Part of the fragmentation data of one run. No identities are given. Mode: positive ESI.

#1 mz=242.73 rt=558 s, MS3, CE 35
224.9339 Th / 100

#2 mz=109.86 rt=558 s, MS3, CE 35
65.8836 Th / 100, 81.9195 Th / 24

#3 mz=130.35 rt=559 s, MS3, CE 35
110.0137 Th / 100, 112.3248 Th / 6, 118.9133 Th / 22, 121.4850 Th / 4, 127.8154 Th / 6

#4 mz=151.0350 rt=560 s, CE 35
109.8775 Th / 100, 127.8505 Th / 7, 130.4042 Th / 4

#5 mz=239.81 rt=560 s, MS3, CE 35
199.0148 Th / 100, 216.7129 Th / 15

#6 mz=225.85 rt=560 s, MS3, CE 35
184.8403 Th / 100, 202.8304 Th / 19

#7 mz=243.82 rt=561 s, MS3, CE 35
225.8677 Th / 100

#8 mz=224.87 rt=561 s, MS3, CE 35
182.9749 Th / 11, 183.9277 Th / 100, 201.9491 Th / 21

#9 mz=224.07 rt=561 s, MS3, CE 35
182.8943 Th / 100, 201.0020 Th / 13

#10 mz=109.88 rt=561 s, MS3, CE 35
65.8795 Th / 100, 81.9520 Th / 41

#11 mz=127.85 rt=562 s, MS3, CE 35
109.9346 Th / 100

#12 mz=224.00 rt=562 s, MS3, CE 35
182.9772 Th / 100, 200.7360 Th / 23

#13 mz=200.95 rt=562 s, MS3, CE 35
138.6832 Th / 7, 155.6631 Th / 7, 156.8980 Th / 100, 160.1171 Th / 19, 172.5404 Th / 17, 183.0981 Th / 33, 199.0584 Th / 7

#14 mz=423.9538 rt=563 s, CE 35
382.8620 Th / 100

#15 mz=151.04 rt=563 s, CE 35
109.9410 Th / 100, 127.8611 Th / 7, 130.4089 Th / 5

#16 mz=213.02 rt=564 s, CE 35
81.1032 Th / 4, 149.0598 Th / 15, 166.8250 Th / 100, 170.9583 Th / 12, 171.8475 Th / 5, 183.0715 Th / 26, 195.0584 Th / 29, 201.0309 Th / 5

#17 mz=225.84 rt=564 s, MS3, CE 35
184.8895 Th / 100, 202.9091 Th / 18

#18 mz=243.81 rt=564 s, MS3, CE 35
86.9830 Th / 6, 225.9799 Th / 100

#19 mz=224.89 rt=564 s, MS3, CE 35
182.9405 Th / 8, 183.9890 Th / 100, 201.9057 Th / 18

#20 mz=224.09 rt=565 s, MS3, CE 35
182.9717 Th / 100, 200.7936 Th / 20

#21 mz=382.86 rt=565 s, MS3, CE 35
336.9719 Th / 100, 354.9254 Th / 26

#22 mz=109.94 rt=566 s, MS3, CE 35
65.9456 Th / 100, 81.9146 Th / 33

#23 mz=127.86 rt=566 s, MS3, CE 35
109.8261 Th / 100

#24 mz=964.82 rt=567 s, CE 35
581.9109 Th / 78, 833.7211 Th / 50, 850.9405 Th / 69, 851.9749 Th / 100, 883.7574 Th / 41, 918.3870 Th / 48

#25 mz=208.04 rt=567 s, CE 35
149.0551 Th / 26, 167.1038 Th / 100, 179.0801 Th / 6, 180.1894 Th / 43, 184.8109 Th / 15, 189.8933 Th / 7

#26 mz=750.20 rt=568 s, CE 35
398.0674 Th / 38, 543.8576 Th / 6, 559.1232 Th / 9, 564.5297 Th / 11, 634.1240 Th / 45, 635.8172 Th / 66, 636.8572 Th / 100, 639.0657 Th / 53, 657.1259 Th / 10, 672.9561 Th / 15, 686.9842 Th / 6, 693.7618 Th / 36, 704.0785 Th / 78, 705.2395 Th / 39, 722.9933 Th / 6, 731.8719 Th / 18, 740.0341 Th / 11

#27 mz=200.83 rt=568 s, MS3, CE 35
84.8726 Th / 37, 86.9997 Th / 6, 101.1029 Th / 9, 129.0524 Th / 12, 154.7231 Th / 7, 156.9182 Th / 100, 173.0851 Th / 7, 183.1038 Th / 9

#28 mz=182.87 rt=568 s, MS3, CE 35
138.8130 Th / 100

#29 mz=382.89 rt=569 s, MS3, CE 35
337.0127 Th / 100, 354.9036 Th / 30

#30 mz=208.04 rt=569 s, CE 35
121.8996 Th / 10, 151.1523 Th / 18, 162.0963 Th / 21, 166.9563 Th / 56, 183.8885 Th / 22, 184.9287 Th / 10, 187.2414 Th / 100

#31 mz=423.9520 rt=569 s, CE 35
309.7737 Th / 7, 382.8913 Th / 100, 400.1928 Th / 10

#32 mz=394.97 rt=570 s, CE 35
233.0100 Th / 62, 259.2289 Th / 27, 279.2845 Th / 62, 280.9601 Th / 100, 312.8041 Th / 41, 321.1443 Th / 55, 322.0543 Th / 49, 325.2199 Th / 30, 329.6516 Th / 27, 336.9701 Th / 62, 348.1232 Th / 52, 349.1813 Th / 66, 351.0947 Th / 50, 354.3121 Th / 49, 357.4065 Th / 41, 358.3359 Th / 68, 366.7731 Th / 67, 368.6875 Th / 52

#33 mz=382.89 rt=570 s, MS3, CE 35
336.9847 Th / 100, 354.7987 Th / 30

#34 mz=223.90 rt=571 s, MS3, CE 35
182.9221 Th / 100, 200.9768 Th / 19

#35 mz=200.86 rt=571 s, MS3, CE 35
84.7094 Th / 9, 154.9908 Th / 8, 156.8749 Th / 100, 172.8949 Th / 37, 182.8190 Th / 30

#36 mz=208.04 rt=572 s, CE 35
104.9967 Th / 31, 129.9605 Th / 17, 167.1108 Th / 100, 174.1221 Th / 12, 179.9561 Th / 19, 185.2029 Th / 20, 187.0432 Th / 20, 189.9910 Th / 63, 192.9801 Th / 41, 199.1284 Th / 79

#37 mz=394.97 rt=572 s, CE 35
270.8891 Th / 22, 279.2088 Th / 68, 281.1739 Th / 100, 300.1917 Th / 31, 321.0906 Th / 43, 326.8784 Th / 9, 330.9645 Th / 11, 334.0744 Th / 10, 337.1376 Th / 36, 338.0164 Th / 13, 338.6993 Th / 11, 346.3360 Th / 11, 348.3271 Th / 36, 349.1696 Th / 47, 351.0884 Th / 56, 352.2565 Th / 8, 377.4239 Th / 13, 385.2177 Th / 18

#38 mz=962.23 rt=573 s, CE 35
728.0076 Th / 55, 734.5291 Th / 25, 740.6699 Th / 97, 832.9780 Th / 49, 847.0726 Th / 33, 848.2869 Th / 100, 945.9653 Th / 24, 946.7239 Th / 50

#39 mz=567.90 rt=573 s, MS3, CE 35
451.8765 Th / 28, 452.9540 Th / 31, 454.0475 Th / 100, 470.5120 Th / 11, 471.3810 Th / 32, 540.1093 Th / 5

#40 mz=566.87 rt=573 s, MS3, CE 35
450.8352 Th / 9, 452.3653 Th / 20, 453.0379 Th / 100, 468.2289 Th / 5, 470.3854 Th / 29, 471.1235 Th / 9, 492.8627 Th / 8

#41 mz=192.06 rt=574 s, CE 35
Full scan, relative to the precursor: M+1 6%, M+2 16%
136.0563 Th / 17, 146.1136 Th / 9, 148.1389 Th / 32, 150.9136 Th / 21, 156.1736 Th / 100, 163.8629 Th / 46, 171.0113 Th / 13, 174.1798 Th / 17, 180.1179 Th / 50, 182.9287 Th / 84

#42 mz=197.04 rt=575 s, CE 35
150.9394 Th / 100

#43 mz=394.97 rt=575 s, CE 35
281.0085 Th / 91, 299.0367 Th / 30, 310.9458 Th / 34, 321.0683 Th / 100, 321.9570 Th / 25, 331.2096 Th / 43, 336.9721 Th / 17, 339.0486 Th / 21, 348.1599 Th / 38, 349.2188 Th / 52, 351.3127 Th / 14, 353.0971 Th / 16, 365.0367 Th / 14, 366.8087 Th / 21, 367.7959 Th / 21, 371.8400 Th / 52, 376.8694 Th / 40, 380.0435 Th / 25

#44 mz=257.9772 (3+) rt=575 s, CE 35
198.9730 Th / 100, 211.9663 Th / 10, 216.9111 Th / 29, 239.0325 Th / 6

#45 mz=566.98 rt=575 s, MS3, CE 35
450.9288 Th / 22, 452.1027 Th / 26, 452.9493 Th / 100, 453.9656 Th / 22, 468.8054 Th / 6, 470.0026 Th / 8, 470.7148 Th / 13, 493.0717 Th / 7, 494.0589 Th / 5

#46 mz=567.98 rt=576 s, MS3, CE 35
452.0219 Th / 28, 453.3235 Th / 36, 454.0353 Th / 100, 470.3509 Th / 8, 471.6129 Th / 12, 493.9527 Th / 8

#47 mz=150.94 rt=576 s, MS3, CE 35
109.8705 Th / 100, 127.6523 Th / 5

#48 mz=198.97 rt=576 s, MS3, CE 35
154.7457 Th / 100, 170.8149 Th / 33

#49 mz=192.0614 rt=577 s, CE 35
77.0708 Th / 7, 135.9247 Th / 38, 150.9828 Th / 100, 155.9766 Th / 11, 164.2139 Th / 7, 173.9057 Th / 7

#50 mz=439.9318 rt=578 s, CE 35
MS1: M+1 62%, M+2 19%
309.9221 Th / 16, 311.0725 Th / 10, 323.2667 Th / 21, 325.0796 Th / 100, 325.9294 Th / 31, 326.9692 Th / 24, 341.2278 Th / 8, 361.2963 Th / 9, 364.1785 Th / 11, 367.1114 Th / 10, 380.2442 Th / 13, 393.2332 Th / 22, 397.3792 Th / 12, 399.0324 Th / 79, 421.4064 Th / 15, 425.5035 Th / 17, 427.9870 Th / 20, 431.6592 Th / 11

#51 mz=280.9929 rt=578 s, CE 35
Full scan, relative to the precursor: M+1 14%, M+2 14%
240.8225 Th / 100, 264.1990 Th / 4

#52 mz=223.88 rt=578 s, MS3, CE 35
182.8897 Th / 100, 200.8676 Th / 22

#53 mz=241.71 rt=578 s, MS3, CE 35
223.8728 Th / 100

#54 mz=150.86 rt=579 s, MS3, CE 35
109.8324 Th / 100, 127.7582 Th / 10

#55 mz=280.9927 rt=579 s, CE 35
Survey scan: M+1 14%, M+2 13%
239.7913 Th / 100

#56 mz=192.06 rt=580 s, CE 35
150.9422 Th / 100, 163.8848 Th / 29, 174.1163 Th / 5

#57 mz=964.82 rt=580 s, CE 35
331.9924 Th / 14, 657.1187 Th / 12, 734.9033 Th / 36, 848.7232 Th / 12, 850.5834 Th / 100

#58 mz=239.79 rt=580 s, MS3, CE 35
198.9745 Th / 100, 216.7578 Th / 12

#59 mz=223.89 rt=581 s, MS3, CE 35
182.9101 Th / 100, 200.9055 Th / 18

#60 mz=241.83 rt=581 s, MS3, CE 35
224.0482 Th / 100

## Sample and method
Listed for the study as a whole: food metagenome, blank sample
Instrument: LTQ-FT (Thermo Fisher Scientific)
Sample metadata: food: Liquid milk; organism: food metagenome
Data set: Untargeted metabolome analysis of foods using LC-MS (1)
